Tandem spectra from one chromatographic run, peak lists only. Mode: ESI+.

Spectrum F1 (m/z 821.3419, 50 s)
407.1819[40] | 409.1746[6] | 437.1934[42] | 453.1669[100] | 473.1444[29] | 487.2824[5] | 529.2089[10]

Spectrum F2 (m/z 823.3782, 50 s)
407.1396[8] | 407.1825[23] | 408.1844[3] | 409.1748[22] | 437.1935[100] | 438.1949[4] | 439.2020[3] | 453.1675[65] | 454.1693[6] | 455.1656[13] | 473.1440[5] | 529.2047[2] | 821.3769[17] | 823.3792[43]

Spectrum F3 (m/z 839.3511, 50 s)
407.1813[8] | 408.1823[4] | 409.1766[22] | 423.1579[3] | 424.1602[5] | 425.1502[40] | 437.1940[96] | 438.1948[4] | 439.1998[4] | 453.1679[100] | 454.1707[12] | 455.1669[24] | 821.3635[5] | 823.3687[58] | 839.3552[23]

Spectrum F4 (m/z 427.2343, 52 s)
59.0633[100] | 119.0862[15] | 131.0949[3] | 133.0662[10] | 135.0821[6] | 145.1024[3] | 171.1140[3] | 207.1060[5] | 209.1910[5] | 212.2363[10] | 227.0530[3] | 230.2472[36] | 257.0617[6] | 263.1283[4] | 274.1755[3] | 274.2747[27] | 284.1801[5] | 313.1194[60] | 351.2977[3] | 369.1869[43] | 369.2520[6] | 369.2932[4] | 397.2047[74] | 397.2589[7] | 397.2982[4] | 397.3227[3] | 410.3256[4] | 427.2365[97]

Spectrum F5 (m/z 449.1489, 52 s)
57.0723[3] | 59.0619[3] | 151.0175[3] | 159.0798[4] | 212.2352[7] | 230.2483[19] | 257.0560[8] | 260.9929[8] | 263.1301[4] | 274.1649[2] | 274.2754[20] | 313.1205[37] | 337.0240[31] | 344.9774[3] | 369.1848[32] | 393.0845[88] | 397.2052[50] | 397.2731[3] | 397.3110[5] | 410.2793[3] | 410.3068[3] | 410.3266[3] | 427.1382[11] | 427.2382[100] | 427.2810[4] | 427.3024[3] | 427.3271[11] | 449.1495[74]

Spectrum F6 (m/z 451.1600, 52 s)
119.0868[3] | 165.0314[4] | 175.0136[6] | 227.0489[2] | 257.0559[2] | 260.9950[3] | 263.1287[2] | 274.2753[3] | 275.0675[2] | 313.1199[9] | 321.0277[2] | 331.1322[16] | 337.0237[17] | 369.1819[8] | 377.0930[6] | 387.1967[8] | 393.0871[36] | 395.1036[20] | 397.1984[13] | 427.1442[3] | 427.2366[25] | 433.1549[7] | 434.1763[6] | 449.1501[26] | 449.1991[3] | 449.2600[2] | 449.3054[2] | 451.1652[100]

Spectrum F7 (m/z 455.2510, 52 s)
59.0627[36] | 165.0307[3] | 175.0159[6] | 231.0797[2] | 260.9915[2] | 313.1205[5] | 321.0276[3] | 331.1305[20] | 337.0232[10] | 369.1852[4] | 377.0939[7] | 387.1931[7] | 393.0851[16] | 395.0999[22] | 397.2046[7] | 427.2358[15] | 433.1554[6] | 434.1775[5] | 449.1497[19] | 451.1624[100] | 451.2958[2] | 453.7229[3] | 455.2518[77]

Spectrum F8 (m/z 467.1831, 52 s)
331.1322[2] | 393.0956[2] | 395.1031[3] | 427.2337[2] | 451.1625[11] | 451.2073[4] | 455.1699[100] | 455.2567[23] | 467.1809[23]

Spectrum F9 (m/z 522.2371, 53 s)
260.9910[5] | 337.0247[8] | 393.0864[34] | 449.1502[100] | 451.1665[4] | 455.1701[36] | 455.2549[8] | 466.1804[2] | 467.1838[13] | 505.2184[2] | 522.2408[14]

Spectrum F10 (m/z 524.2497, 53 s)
260.9930[2] | 331.1311[9] | 337.0257[4] | 377.0909[4] | 387.1949[6] | 393.0869[16] | 395.1028[15] | 433.1531[6] | 449.1503[35] | 451.1654[100] | 455.1690[7] | 467.1875[2] | 507.2260[8] | 522.2405[5] | 524.2563[14]

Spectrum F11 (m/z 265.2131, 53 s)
55.0191[9] | 57.0751[6] | 83.0513[12] | 107.0874[5] | 123.0859[3] | 125.0939[13] | 133.0686[38] | 137.1141[3] | 149.0260[100] | 173.1385[7] | 205.0849[19] | 205.1648[11] | 247.0759[8]

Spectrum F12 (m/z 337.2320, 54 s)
59.0631[100] | 119.0886[6] | 121.0277[5] | 123.0765[5] | 133.0698[13] | 133.0998[3] | 135.0821[3] | 135.1151[4] | 147.1168[2] | 149.0227[19] | 159.1155[3] | 187.1107[3] | 205.1496[2] | 205.1668[4] | 209.1147[4] | 223.0721[3] | 229.1041[2] | 229.1946[4] | 247.2112[5] | 261.1569[3] | 265.1533[2] | 265.2167[9]

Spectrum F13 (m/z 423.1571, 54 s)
119.0860[1] | 133.0643[2] | 163.0739[3] | 175.0138[2] | 175.0606[1] | 227.0438[3] | 235.1499[2] | 251.1268[7] | 283.1108[2] | 287.0702[4] | 317.1136[3] | 343.1270[36] | 349.1012[2] | 350.1016[2] | 360.1880[2] | 368.2816[1] | 381.1102[20] | 381.2744[1] | 385.1900[1] | 385.2127[1] | 385.2449[1] | 385.3193[1] | 399.1936[17] | 399.2491[1] | 399.2675[2] | 399.3137[2] | 406.1696[3] | 423.1560[100]

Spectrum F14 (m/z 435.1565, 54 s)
119.0855[2] | 120.0880[2] | 227.0495[1] | 251.1260[2] | 287.0706[3] | 321.1459[1] | 343.1326[11] | 350.1005[2] | 381.1091[9] | 399.1964[6] | 399.2471[1] | 406.1601[3] | 418.2245[4] | 423.1563[56] | 423.2133[1] | 423.2776[1] | 435.1573[100]

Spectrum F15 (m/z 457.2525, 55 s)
59.0632[17] | 119.0858[4] | 133.1015[3] | 135.0804[2] | 161.1323[11] | 343.1301[5] | 381.1111[5] | 399.1911[4] | 418.2184[3] | 423.1519[41] | 435.1572[100] | 457.2516[45]

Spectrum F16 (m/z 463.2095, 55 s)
59.0631[17] | 161.1325[9] | 343.1366[5] | 365.1368[4] | 381.1118[14] | 399.1929[5] | 418.2253[2] | 423.1556[32] | 435.1549[100] | 457.1703[8] | 457.2532[63] | 457.3252[2] | 463.2122[36]

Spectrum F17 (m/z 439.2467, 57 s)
119.0859[47] | 133.0644[8] | 163.0747[2] | 261.1108[10] | 301.1418[6] | 304.2969[5] | 313.2345[3] | 316.1422[3] | 319.2673[2] | 355.1119[3] | 365.1363[100] | 365.2323[2] | 372.2081[3] | 372.3102[40] | 439.2526[10]

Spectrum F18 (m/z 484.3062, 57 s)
88.1128[74] | 101.0610[3] | 119.0853[4] | 133.0660[3] | 133.0816[2] | 133.0929[3] | 163.0780[2] | 185.1353[2] | 261.1121[19] | 263.1252[3] | 283.1737[3] | 299.2631[2] | 304.2954[6] | 305.1737[3] | 313.2352[2] | 327.2017[8] | 343.1673[3] | 355.2981[3] | 365.1347[100] | 365.2647[4] | 372.2296[5] | 372.3117[49] | 372.3453[3] | 439.1995[53] | 439.2450[24] | 439.2871[3] | 484.3056[79]

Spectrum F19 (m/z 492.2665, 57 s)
59.0645[9] | 88.1128[14] | 133.0929[2] | 177.1122[3] | 261.1128[10] | 263.1417[2] | 283.1811[2] | 301.1488[2] | 304.2978[3] | 305.1711[3] | 307.1132[2] | 327.1977[5] | 355.1030[2] | 363.1728[11] | 365.1370[78] | 372.3116[42] | 419.2349[6] | 439.1593[6] | 439.1975[34] | 439.2561[13] | 439.3315[4] | 467.3600[4] | 475.2384[6] | 475.3025[12] | 484.2088[6] | 484.3073[100] | 484.3785[6] | 484.4014[4]

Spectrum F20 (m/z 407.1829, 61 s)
133.0652[3] | 256.2656[3] | 318.3019[19] | 321.1383[2] | 321.2382[75] | 351.0938[2] | 407.1810[100]

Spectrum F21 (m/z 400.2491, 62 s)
88.1135[54] | 119.0869[6] | 133.0653[21] | 157.1017[3] | 159.1172[7] | 169.1020[3] | 187.1118[18] | 233.1183[15] | 256.2644[8] | 274.2747[100] | 337.1824[5] | 344.1358[2] | 383.1871[5] | 400.2466[25]

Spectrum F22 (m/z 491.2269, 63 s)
59.0627[15] | 119.0886[3] | 184.0712[2] | 213.1052[2] | 233.1198[3] | 274.2775[5] | 299.1039[4] | 321.0232[2] | 344.1513[3] | 377.0895[3] | 379.1685[2] | 383.1851[3] | 394.0844[3] | 394.0968[3] | 400.2452[18] | 400.2892[3] | 400.3392[4] | 400.3777[3] | 409.2010[3] | 409.2483[3] | 433.1703[100] | 450.1469[6] | 450.2111[13] | 450.2664[10] | 450.3046[4] | 450.3414[6] | 456.2440[2] | 474.3502[3]

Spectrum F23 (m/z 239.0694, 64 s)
53.0392[5] | 55.0600[3] | 57.0707[14] | 59.0522[9] | 67.0570[5] | 85.0425[4] | 91.0580[4] | 105.0345[8] | 110.0257[3] | 119.0820[7] | 123.0822[7] | 123.1121[10] | 125.1223[4] | 127.0614[6] | 153.0888[6] | 155.0413[5] | 163.0784[26] | 179.1044[35] | 197.1254[7] | 235.1701[100]

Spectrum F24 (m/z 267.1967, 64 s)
57.0724[3] | 98.9857[100] | 116.0759[2] | 155.0474[36] | 163.0753[6] | 179.0983[2] | 207.1745[7] | 211.1116[21] | 220.1241[4] | 235.1673[20] | 239.0839[3] | 239.1374[5] | 239.1538[2] | 239.1974[4]

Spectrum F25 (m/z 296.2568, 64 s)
57.0735[3] | 121.0273[4] | 149.0233[100] | 155.0474[4] | 205.0869[12] | 211.1089[4] | 235.1683[4] | 267.1723[6] | 279.1594[17] | 296.2552[7]

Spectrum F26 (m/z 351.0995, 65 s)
149.0237[3] | 245.2243[7] | 253.2527[5] | 263.2364[12] | 279.1657[3] | 281.2506[11] | 296.2501[3] | 299.2586[100] | 316.2831[4] | 351.0996[92]

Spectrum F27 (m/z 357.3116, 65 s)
59.0633[14] | 245.2249[5] | 253.2560[4] | 263.2319[3] | 263.2440[2] | 277.0973[2] | 281.2464[7] | 284.1104[3] | 299.2573[75] | 319.2303[2] | 322.2481[2] | 340.1824[5] | 351.0989[100] | 351.2075[3] | 351.2457[4]

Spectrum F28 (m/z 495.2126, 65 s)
163.0751[3] | 184.0769[3] | 283.1771[2] | 299.2614[4] | 351.0989[9] | 423.3281[4] | 440.3365[2] | 440.3588[5] | 473.2636[100] | 473.3447[13] | 495.2138[25]

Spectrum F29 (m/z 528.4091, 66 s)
133.0860[6] | 177.1140[3] | 184.0752[2] | 299.2585[3] | 351.1017[6] | 371.2307[6] | 387.2767[6] | 423.3268[3] | 440.3000[3] | 440.3594[5] | 473.2654[100] | 473.3442[11] | 495.2101[35] | 495.3255[7] | 511.3848[9] | 528.4111[36]

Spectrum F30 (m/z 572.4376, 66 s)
125.0000[2] | 184.0740[66] | 473.2600[3] | 550.3286[5] | 568.3409[100] | 572.4367[11]

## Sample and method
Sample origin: Mus musculus
Time: 1 year old
Material: retinal tissue
Method: QTOF positive mode
Sex: male
Project: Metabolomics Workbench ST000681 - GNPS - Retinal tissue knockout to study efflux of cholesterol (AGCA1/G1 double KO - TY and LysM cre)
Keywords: Metabolomics Workbench, ST000681, MS analysis
